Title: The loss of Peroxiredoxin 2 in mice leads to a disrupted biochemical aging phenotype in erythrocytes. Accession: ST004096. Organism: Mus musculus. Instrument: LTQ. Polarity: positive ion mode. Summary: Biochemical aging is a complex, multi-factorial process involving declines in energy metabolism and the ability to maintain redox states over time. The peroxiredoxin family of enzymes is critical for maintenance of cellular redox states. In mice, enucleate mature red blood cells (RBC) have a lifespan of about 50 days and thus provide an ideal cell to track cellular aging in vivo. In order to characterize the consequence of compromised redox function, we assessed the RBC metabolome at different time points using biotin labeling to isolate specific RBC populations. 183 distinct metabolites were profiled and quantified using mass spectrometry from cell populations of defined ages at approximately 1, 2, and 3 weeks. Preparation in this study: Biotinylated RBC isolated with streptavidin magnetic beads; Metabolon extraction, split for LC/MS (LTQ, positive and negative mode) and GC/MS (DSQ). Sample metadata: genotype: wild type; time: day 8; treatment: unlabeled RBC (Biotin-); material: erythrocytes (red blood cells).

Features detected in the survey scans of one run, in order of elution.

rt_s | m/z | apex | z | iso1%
133 | 600.5 | 1.1e4 | - | -
133 | 343.9 | 1.0e4 | - | -
134 | 269.1 | 1.5e4 | - | -
134 | 312.2 | 1.2e4 | - | -
135 | 410.9 | 2.3e4 | - | -
135 | 117.1 | 2.1e4 | - | -
135 | 304.1 | 1.1e4 | - | -
135 | 256.1 | 7.3e4 | 1 | 14
135 | 278.3 | 2.0e4 | - | -
135 | 126.1 | 1.9e4 | - | -
135 | 409.7 | 1.3e4 | - | -
136 | 121.1 | 4.5e4 | - | -
136 | 275.2 | 3.8e4 | - | -
136 | 445.1 | 1.7e4 | - | -
136 | 261.2 | 1.5e4 | - | -
136 | 253.1 | 1.4e4 | - | -
136 | 246.2 | 2.4e4 | - | -
137 | 159.1 | 2.4e4 | - | -
137 | 284.1 | 2.0e4 | - | -
137 | 289.1 | 1.1e4 | - | -
137 | 164.0 | 4.2e4 | - | -
138 | 244.1 | 2.0e4 | - | -
138 | 411.2 | 3.0e4 | - | -
138 | 148.2 | 3.0e4 | - | -
138 | 245.1 | 2.5e4 | - | -
138 | 239.2 | 2.2e4 | - | -
138 | 403.7 | 1.1e4 | - | -
138 | 101.2 | 1.5e4 | - | -
139 | 328.2 | 1.5e4 | - | -
140 | 300.3 | 4.6e4 | - | -
140 | 246.1 | 3.2e4 | - | -
141 | 224.0 | 2.6e4 | - | -
142 | 235.1 | 1.4e4 | - | -
142 | 409.3 | 1.2e4 | - | -
143 | 394.5 | 7.0e4 | - | -
144 | 445.1 | 4.1e4 | - | -
145 | 124.1 | 7.6e4 | - | -
145 | 533.1 | 1.2e4 | 1 | 29
146 | 385.6 | 1.6e4 | - | -
147 | 445.1 | 5.0e4 | 1 | 21
147 | 468.1 | 2.9e4 | 1 | 42
147 | 473.1 | 1.1e4 | 1 | 24
148 | 134.2 | 1.6e4 | - | -
149 | 416.3 | 1.3e4 | - | -
149 | 145.1 | 2.3e4 | - | -
149 | 261.1 | 1.6e4 | - | -
149 | 507.8 | 1.4e4 | 1 | 24
149 | 226.2 | 1.3e4 | - | -
149 | 242.1 | 1.1e4 | - | -
149 | 300.1 | 5.9e4 | 1 | 32
150 | 206.1 | 5.1e4 | - | -
150 | 201.0 | 4.1e4 | - | -
150 | 412.8 | 1.3e4 | - | -
150 | 319.2 | 2.5e4 | 1 | 27
150 | 329.1 | 1.1e4 | - | -
151 | 410.9 | 2.9e4 | - | -
151 | 328.1 | 2.2e4 | - | -
151 | 413.2 | 9.7e3 | - | -
152 | 363.2 | 1.6e4 | 1 | 30
152 | 127.2 | 2.7e4 | - | -
152 | 230.1 | 1.8e4 | - | -
153 | 177.0 | 1.9e4 | - | -
153 | 419.2 | 1.3e4 | - | -
154 | 323.3 | 1.3e4 | - | -
154 | 401.3 | 1.2e4 | - | -
154 | 259.1 | 1.2e4 | - | -
154 | 412.3 | 1.1e4 | - | -
154 | 284.1 | 3.7e4 | - | -
154 | 228.1 | 3.4e4 | - | -
154 | 289.0 | 1.4e4 | - | -
154 | 258.1 | 1.3e4 | - | -
154 | 260.0 | 1.1e4 | - | -
154 | 236.1 | 1.1e4 | - | -
154 | 275.1 | 1.0e4 | - | -
155 | 199.0 | 6.2e4 | - | -
155 | 219.1 | 3.8e4 | - | -
155 | 227.2 | 3.7e4 | - | -
155 | 179.1 | 3.6e4 | - | -
155 | 214.0 | 3.3e4 | - | -
155 | 215.0 | 2.1e4 | - | -
155 | 161.0 | 1.9e4 | - | -
155 | 251.1 | 1.8e4 | - | -
155 | 272.1 | 1.1e4 | - | -
155 | 122.2 | 1.1e4 | - | -
155 | 257.1 | 1.2e4 | - | -
155 | 411.9 | 2.4e4 | - | -
155 | 285.1 | 2.2e4 | - | -
155 | 299.0 | 2.1e4 | - | -
155 | 233.2 | 1.4e4 | - | -
155 | 286.1 | 1.3e4 | - | -
156 | 299.9 | 5.1e4 | - | -
156 | 337.8 | 3.7e4 | 1 | 26
156 | 439.1 | 2.9e4 | - | -
156 | 585.9 | 2.7e4 | 1 | 25
156 | 229.0 | 2.5e4 | - | -
156 | 221.1 | 2.3e4 | - | -
156 | 301.0 | 2.3e4 | - | -
156 | 440.1 | 1.7e4 | - | -
156 | 447.9 | 1.5e4 | - | -
156 | 269.1 | 1.4e4 | - | -
156 | 559.3 | 1.4e4 | - | -
156 | 296.0 | 1.0e4 | - | -
156 | 190.1 | 7.2e4 | - | -
156 | 358.0 | 7.2e4 | - | -
156 | 353.1 | 4.3e4 | - | -
156 | 585.1 | 3.5e4 | - | -
156 | 410.4 | 2.5e4 | - | -
156 | 421.1 | 2.5e4 | - | -
156 | 352.1 | 2.0e4 | - | -
156 | 303.0 | 1.6e4 | - | -
156 | 277.1 | 1.5e4 | - | -
156 | 433.5 | 1.5e4 | - | -
156 | 436.4 | 1.5e4 | - | -
156 | 444.8 | 1.5e4 | - | -
156 | 298.0 | 1.4e4 | - | -
156 | 265.1 | 1.3e4 | - | -
156 | 356.2 | 1.3e4 | - | -
156 | 388.5 | 1.1e4 | - | -
156 | 405.1 | 1.1e4 | - | -
156 | 348.3 | 9.9e3 | - | -
157 | 354.1 | 3.6e4 | 1 | 23
157 | 373.9 | 3.4e4 | - | -
157 | 314.0 | 2.1e4 | - | -
157 | 577.0 | 1.0e4 | - | -
157 | 574.2 | 6.9e4 | - | -
157 | 452.8 | 3.0e4 | - | -
157 | 574.9 | 3.0e4 | - | -
157 | 315.0 | 2.6e4 | - | -
157 | 614.9 | 1.8e4 | - | -
157 | 435.0 | 1.8e4 | - | -
157 | 642.7 | 1.7e4 | - | -
157 | 639.0 | 1.6e4 | - | -
157 | 600.4 | 1.6e4 | - | -
157 | 597.5 | 1.6e4 | - | -
157 | 599.3 | 1.5e4 | - | -
157 | 442.4 | 1.5e4 | - | -
157 | 384.2 | 6.6e4 | - | -
157 | 223.1 | 5.2e4 | - | -
157 | 591.2 | 5.2e4 | 1 | 43
157 | 244.2 | 5.1e4 | - | -
157 | 622.8 | 4.3e4 | - | -
157 | 609.0 | 4.3e4 | - | -
157 | 319.0 | 3.7e4 | - | -
157 | 422.1 | 3.5e4 | 1 | 43
157 | 573.6 | 3.5e4 | - | -
157 | 453.5 | 3.1e4 | - | -
157 | 774.6 | 3.0e4 | 1 | 37
157 | 406.2 | 2.7e4 | - | -
157 | 216.1 | 2.7e4 | - | -
157 | 407.2 | 2.5e4 | - | -
157 | 694.1 | 2.4e4 | - | -
157 | 569.0 | 2.4e4 | - | -
157 | 600.9 | 2.0e4 | 1 | 43
157 | 431.1 | 1.8e4 | - | -
157 | 596.3 | 1.5e4 | - | -
157 | 611.0 | 1.4e4 | - | -
157 | 432.1 | 1.3e4 | - | -
157 | 307.1 | 1.2e4 | - | -
157 | 451.7 | 1.1e4 | - | -
157 | 620.0 | 1.1e4 | 1 | 39
157 | 399.6 | 1.0e4 | - | -
158 | 367.0 | 5.1e4 | - | -
158 | 302.0 | 3.1e4 | - | -
158 | 413.2 | 2.0e4 | - | -
158 | 438.3 | 1.9e4 | - | -
158 | 433.1 | 1.8e4 | - | -
158 | 455.0 | 1.7e4 | - | -
158 | 476.9 | 1.1e4 | - | -
158 | 383.3 | 9.9e3 | - | -
158 | 245.0 | 4.4e4 | - | -
158 | 316.0 | 4.3e4 | 1 | 18
158 | 300.1 | 1.6e4 | - | -
158 | 318.1 | 1.3e4 | - | -
158 | 276.1 | 1.3e4 | - | -
159 | 183.2 | 2.6e4 | - | -
159 | 479.2 | 2.4e4 | 1 | 50
159 | 293.2 | 1.1e4 | - | -
159 | 394.5 | 7.9e4 | - | -
159 | 306.3 | 9.9e3 | - | -
159 | 194.1 | 2.3e4 | - | -
159 | 192.1 | 2.3e4 | - | -
159 | 140.2 | 1.2e4 | - | -
160 | 411.0 | 2.7e4 | - | -
160 | 516.2 | 1.3e4 | - | -
160 | 408.6 | 1.3e4 | - | -
160 | 124.1 | 7.1e4 | - | -
160 | 268.2 | 4.0e4 | - | -
160 | 255.1 | 1.4e4 | - | -
160 | 269.2 | 1.3e4 | - | -
161 | 344.1 | 7.3e4 | 1 | 19
161 | 121.2 | 3.5e4 | - | -
161 | 174.1 | 3.3e4 | - | -
161 | 129.1 | 3.2e4 | - | -
161 | 160.2 | 1.9e4 | - | -
161 | 211.0 | 1.5e4 | - | -
161 | 349.2 | 1.0e4 | - | -
161 | 191.1 | 3.4e4 | - | -
161 | 403.2 | 2.9e4 | - | -
161 | 404.2 | 1.8e4 | - | -
161 | 295.1 | 1.7e4 | - | -
